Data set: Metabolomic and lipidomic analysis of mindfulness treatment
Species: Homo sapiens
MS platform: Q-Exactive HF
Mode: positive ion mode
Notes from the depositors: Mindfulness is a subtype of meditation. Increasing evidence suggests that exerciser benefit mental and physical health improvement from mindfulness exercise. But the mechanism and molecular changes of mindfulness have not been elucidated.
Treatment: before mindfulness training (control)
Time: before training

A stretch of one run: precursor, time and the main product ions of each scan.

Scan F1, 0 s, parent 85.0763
57.0536 (4), 58.0658 (14), 64.0110 (3), 68.0500 (23), 85.0763 (100)

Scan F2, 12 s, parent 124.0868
83.0609 (13), 101.0086 (13), 107.0607 (6), 119.0190 (60), 124.0870 (100)

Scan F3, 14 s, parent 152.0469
58.0658 (40), 59.0736 (33), 127.0392 (3), 152.0469 (100)

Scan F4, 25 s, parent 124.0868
83.0609 (15), 101.0087 (19), 107.0603 (3), 119.0189 (80), 124.0870 (100)

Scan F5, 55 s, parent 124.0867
83.0608 (13), 101.0086 (15), 119.0189 (72), 124.0870 (100)

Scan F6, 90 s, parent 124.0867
83.0608 (11), 101.0086 (27), 119.0189 (100), 124.0869 (80)

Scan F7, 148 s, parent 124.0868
83.0608 (9), 101.0086 (24), 119.0190 (100), 124.0867 (76)

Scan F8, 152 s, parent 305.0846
159.0275 (14), 173.0431 (100), 207.2081 (5), 305.0852 (27)

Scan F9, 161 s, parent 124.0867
83.0607 (9), 101.0086 (24), 119.0189 (100), 124.0870 (65)

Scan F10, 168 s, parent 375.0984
62.9824 (89), 136.0477 (28), 148.9819 (100), 158.0298 (7), 194.0385 (14), 262.0417 (11), 307.0969 (8), 365.0920 (8)

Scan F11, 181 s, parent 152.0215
58.0658 (100), 59.0736 (98), 91.0529 (22)

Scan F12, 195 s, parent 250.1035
69.9426 (6), 105.0007 (100), 111.1325 (6), 143.0520 (7), 161.0626 (37), 165.1022 (8), 184.9180 (7), 196.1923 (5)
